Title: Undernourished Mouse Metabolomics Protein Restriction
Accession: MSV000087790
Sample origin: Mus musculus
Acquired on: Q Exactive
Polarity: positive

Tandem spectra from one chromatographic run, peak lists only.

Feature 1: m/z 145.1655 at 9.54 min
62.9272 37
72.0784 3
100.1089 30
103.9522 5
121.9624 100

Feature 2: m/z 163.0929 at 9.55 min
54.0324 100
68.0475 3
81.0422 67
82.0500 72
95.0575 14
97.0732 2
122.0676 50
123.0753 14
136.0827 8
163.0926 14

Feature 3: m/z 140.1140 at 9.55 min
55.0276 14
56.0478 4
58.0636 100
69.0679 13
70.0630 21
72.0787 8
81.0420 4
82.0626 4
83.0578 36
96.0778 7
97.0731 9
98.0682 27
99.0523 5
116.9683 11
122.0677 11
123.0882 8
140.1138 13

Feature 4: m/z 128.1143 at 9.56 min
59.0588 9
70.0630 60
85.0733 29
111.0882 100
128.1141 13

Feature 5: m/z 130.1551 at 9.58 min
55.0529 1
57.0684 11
59.0587 2
60.0424 1
70.0629 2
72.0785 5
73.8815 1
74.0941 10
85.0733 3
87.0012 2
88.0728 1
88.1093 37
96.0781 1
130.1550 100

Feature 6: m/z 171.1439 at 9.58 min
55.0528 24
61.0474 5
70.0633 6
72.0421 100
72.0785 6
83.0830 27
89.0681 94
100.1089 95
106.9399 5
111.0882 11
112.0721 7
113.1033 6
154.1293 7
171.1439 86

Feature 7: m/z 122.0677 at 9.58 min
54.0324 12
56.0481 3
68.0475 1
81.0422 32
81.1101 1
82.0500 6
88.8865 1
95.0572 7
97.9755 2
104.0673 3
105.0416 3
105.0663 2
122.0675 100

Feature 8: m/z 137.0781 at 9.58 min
55.0276 20
59.0588 16
69.0426 16
79.0266 11
83.0577 11
92.0545 5
95.0576 12
96.0527 100
97.0605 19
110.0678 21
120.0520 7
120.1084 7
137.0777 87

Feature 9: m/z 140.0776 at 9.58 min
55.0276 5
56.0480 8
57.0431 3
58.0272 17
58.0635 39
69.0676 3
70.0630 8
71.0582 9
72.0421 4
72.0786 3
81.0423 8
82.0626 4
83.0578 14
95.0574 6
97.0732 9
98.0682 100
98.0934 4
99.0522 10
99.0716 2
99.0885 4
108.0651 4
111.0887 3
116.9687 2
122.0676 36
123.0877 10
140.0775 32

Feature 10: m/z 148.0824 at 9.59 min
64.9253 3
65.9019 2
66.0319 25
67.0270 4
85.9064 2
105.0666 7
107.0571 74
108.0650 3
120.0763 2
121.0724 3
123.9606 7
124.9641 3
125.0671 4
137.9373 2
138.0679 2
141.0034 2
148.0823 100

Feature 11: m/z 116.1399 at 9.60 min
55.0527 3
56.0480 3
57.0683 2
70.0630 13
71.0834 7
72.0785 6
73.0820 2
74.0941 46
79.0517 3
81.0673 11
98.0934 83
116.1398 100

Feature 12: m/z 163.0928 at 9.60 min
54.0324 80
68.0474 2
81.0422 75
82.0500 75
95.0574 14
97.0730 6
98.0683 2
122.0675 100
123.0753 45
136.0827 19
140.0774 9
163.0928 59

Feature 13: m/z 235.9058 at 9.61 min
57.0682 2
58.0636 3
86.0937 100
87.0972 9
104.0674 11
133.1002 4
189.8753 3

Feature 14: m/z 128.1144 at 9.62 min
58.0635 3
59.0588 10
70.0630 73
85.0734 27
86.0573 2
87.0890 2
111.0883 100
128.1143 10

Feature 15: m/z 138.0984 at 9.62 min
56.0480 60
58.0151 2
68.0473 4
69.0426 3
70.0629 6
80.0469 7
81.0422 5
82.0624 4
83.0577 8
94.0623 5
95.0573 17
96.0526 9
97.0366 7
97.0730 32
111.0879 3
121.0724 22
138.0982 100

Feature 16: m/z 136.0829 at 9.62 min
54.0324 7
68.0475 17
91.0514 29
93.0419 6
95.0574 71
96.0652 31
107.0571 3
109.0727 54
119.0565 7
136.0827 100

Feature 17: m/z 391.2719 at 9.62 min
57.0683 11
71.0833 14
106.1255 2
121.0244 3
149.0187 100
152.9751 2
167.0286 9
236.1888 3
236.8317 2
236.8970 2
297.1635 2
323.9525 2

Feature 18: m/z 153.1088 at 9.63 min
54.0323 2
58.0636 3
59.0587 6
68.0473 12
69.0426 9
70.0630 33
71.0585 12
72.0785 4
83.0578 4
84.0531 2
85.0735 18
86.0734 2
95.0574 25
96.0654 2
96.8902 2
98.0683 2
109.0726 9
110.0678 38
111.0636 3
111.0760 17
111.0882 27
112.0834 100
126.0985 4
136.0351 2
136.0828 31
153.1086 52

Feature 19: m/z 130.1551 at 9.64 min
53.0009 1
55.0527 1
57.0683 11
59.0587 4
70.0629 2
71.0581 1
72.0784 7
74.0940 12
84.0780 1
85.0733 5
86.0938 2
87.0014 3
87.0888 1
88.1093 38
112.0472 3
112.0835 1
113.0507 1
113.0674 1
118.9659 1
130.1550 100

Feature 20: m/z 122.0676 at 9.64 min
54.0324 13
56.0480 2
56.0669 1
57.0318 1
68.0474 2
80.0467 1
80.1066 1
81.0422 37
82.0455 2
82.0500 7
95.0574 8
104.0673 3
105.0415 2
105.0667 3
122.0676 100

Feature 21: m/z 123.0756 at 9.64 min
54.0324 2
81.0422 6
82.0500 100
83.0577 7
96.0651 4
123.0765 28

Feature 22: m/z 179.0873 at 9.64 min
52.0368 3
56.0117 10
68.0474 10
69.0426 4
74.9340 3
83.0576 4
92.0093 3
95.0575 29
96.0526 5
97.0367 10
97.0732 7
105.0878 3
109.0723 4
110.0682 5
111.0883 7
120.0521 3
121.0718 4
124.0834 3
136.0829 10
137.0779 100
138.0982 14
162.0981 4
179.0870 31

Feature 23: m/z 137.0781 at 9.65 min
55.0276 22
55.0401 5
69.0427 21
69.0508 5
70.0627 5
75.0304 4
79.0266 15
83.0577 11
88.9529 5
94.9408 5
95.0574 11
96.0527 100
97.0604 21
110.0678 24
110.0753 9
137.0777 63

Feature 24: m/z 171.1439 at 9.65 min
55.0528 24
58.0639 4
72.0422 89
72.0786 7
75.9525 4
77.1021 4
83.0830 26
89.0681 75
92.0212 5
100.1090 85
110.0673 5
113.1042 11
171.1438 100

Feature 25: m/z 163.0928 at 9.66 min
54.0324 70
81.0422 73
82.0499 74
95.0577 11
97.0732 4
98.0683 3
122.0675 100
123.0753 45
136.0827 21
140.0779 9
163.0927 53

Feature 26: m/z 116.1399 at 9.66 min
55.0527 4
56.0480 4
57.0683 3
60.0427 2
70.0630 12
71.0834 7
72.0785 4
74.0941 44
79.0517 4
81.0674 12
98.0934 96
116.1398 100

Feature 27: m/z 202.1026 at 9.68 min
51.0303 4
68.0477 6
79.0269 13
93.0420 17
100.1089 5
119.0571 6
120.0516 26
121.0599 6
134.0678 7
161.0772 100
179.0875 16
202.1024 30

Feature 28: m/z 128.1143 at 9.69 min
59.0586 9
70.0630 54
85.0734 34
86.0569 6
100.0725 5
111.0882 100
122.1517 4
128.1140 14

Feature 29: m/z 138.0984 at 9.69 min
56.0480 100
56.9405 7
58.0634 9
70.0267 9
70.0630 12
83.0574 8
84.0780 6
94.0621 11
95.0572 14
96.0529 14
97.0366 11
97.0730 37
111.0515 9
121.0720 16
138.0980 67

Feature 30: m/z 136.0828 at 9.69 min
68.0475 11
91.0513 61
95.0574 40
96.0654 13
109.0727 33
118.0617 8
119.0316 11
136.0828 100

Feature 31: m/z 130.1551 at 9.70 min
57.0684 10
72.0784 3
74.0941 13
85.0740 1
86.0937 1
87.0013 2
88.1093 38
130.1551 100

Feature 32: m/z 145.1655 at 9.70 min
62.9273 30
72.0785 3
100.1089 29
103.9522 4
121.9624 100

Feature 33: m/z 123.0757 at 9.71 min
54.0324 3
81.0421 4
82.0500 100
83.0579 7
95.0575 3
96.0653 4
123.0765 23

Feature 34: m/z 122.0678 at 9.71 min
54.0324 13
56.0479 1
68.0474 1
80.0470 2
81.0422 35
82.0454 2
82.0500 7
95.0575 10
105.0416 1
105.0665 1
122.0676 100

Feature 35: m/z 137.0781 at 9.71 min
55.0277 27
55.0299 5
55.0401 8
59.0587 11
68.0477 4
69.0426 18
79.0265 15
83.0577 8
95.0574 10
96.0526 100
97.0603 12
107.8591 5
108.0525 6
110.0679 36
120.0522 8
120.0775 5
137.0779 100

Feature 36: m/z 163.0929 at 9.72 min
54.0324 100
81.0422 74
82.0500 80
95.0573 9
97.0729 7
98.0682 3
122.0676 100
123.0754 47
136.0829 14
140.0777 8
160.8797 3
163.0927 62

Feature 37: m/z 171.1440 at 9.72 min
55.0529 25
72.0422 98
72.0786 10
83.0830 22
89.0682 84
100.1090 95
111.0889 5
113.1037 10
119.8989 5
128.1393 5
142.9746 6
154.1286 5
171.1438 100

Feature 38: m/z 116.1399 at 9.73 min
55.0528 5
56.0480 2
57.0683 3
70.0630 14
71.0834 7
72.0787 5
73.0818 2
74.0941 48
79.0517 3
81.0674 11
98.0934 97
116.1398 100

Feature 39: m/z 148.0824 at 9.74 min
64.9254 3
66.0319 32
67.0271 7
80.0469 5
105.0668 7
107.0571 88
108.0648 5
121.0722 4
123.9607 5
124.9638 5
125.0671 7
148.0823 100

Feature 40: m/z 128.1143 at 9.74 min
59.0587 8
70.0630 55
85.0734 28
111.0882 100
128.1141 14

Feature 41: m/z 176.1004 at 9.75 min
54.0050 4
57.9109 4
66.0318 9
68.0474 7
78.9555 5
82.0500 69
83.0578 10
86.0209 6
93.0417 7
94.0371 9
94.0499 31
95.0576 32
97.0730 14
108.0524 8
108.0655 13
120.0526 9
129.9125 7
134.0671 66
135.0749 100
147.9454 6
161.0771 16
176.1004 82

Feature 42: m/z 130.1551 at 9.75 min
55.0527 1
57.0683 12
59.0587 3
60.0428 1
70.0629 2
72.0423 1
72.0787 8
74.0941 11
84.0780 1
85.0735 5
86.0935 1
88.1093 37
94.9762 1
101.8569 1
112.0468 2
130.1550 100

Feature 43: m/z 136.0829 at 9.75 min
54.0324 8
67.0104 3
68.0475 15
72.9322 4
91.0514 20
95.0573 57
96.0655 23
96.0711 4
108.0512 4
109.0728 52
119.0566 4
123.0011 3
136.0827 100

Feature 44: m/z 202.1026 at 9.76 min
68.0475 10
79.0266 10
89.1194 4
93.0420 12
120.0519 24
121.0597 6
134.0666 5
161.0771 100
175.7901 4
179.0872 13
202.1027 27

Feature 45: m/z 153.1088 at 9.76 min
54.0324 3
58.0635 3
59.0587 4
68.0474 12
69.0426 3
70.0379 2
70.0630 35
71.0582 13
71.0667 2
72.0787 3
83.0575 3
85.0733 17
94.0622 3
95.0574 28
97.0732 2
98.0682 2
109.0727 5
110.0680 37
111.0634 3
111.0758 19
111.0881 29
112.0835 100
126.0985 4
136.0828 30
153.1086 51

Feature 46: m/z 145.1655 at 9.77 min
62.9273 40
72.0786 3
100.1090 31
103.9523 5
121.9624 100

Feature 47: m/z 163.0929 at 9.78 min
54.0325 75
68.0475 2
81.0422 77
82.0500 71
95.0575 8
97.0731 6
122.0676 100
123.0753 41
136.0827 18
140.0774 9
163.0928 51

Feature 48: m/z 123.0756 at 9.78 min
54.0324 2
81.0423 5
82.0500 100
83.0577 8
96.0652 3
123.0764 16

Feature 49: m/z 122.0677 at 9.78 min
54.0324 14
56.0480 1
68.0474 2
80.0470 1
81.0422 40
82.0457 1
82.0500 6
93.0422 1
95.0575 8
104.0675 2
105.0417 2
105.0671 2
108.0238 1
122.0676 100

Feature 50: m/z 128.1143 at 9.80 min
59.0587 10
70.0630 64
85.0734 30
86.0573 3
111.0882 100
128.1142 14

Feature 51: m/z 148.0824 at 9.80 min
64.9253 9
66.0318 29
67.0270 7
80.0469 4
83.9432 2
98.0575 2
105.0418 2
105.0664 10
107.0570 71
108.0649 5
121.0723 3
123.9605 18
124.9642 12
125.0672 6
143.1021 2
148.0823 100
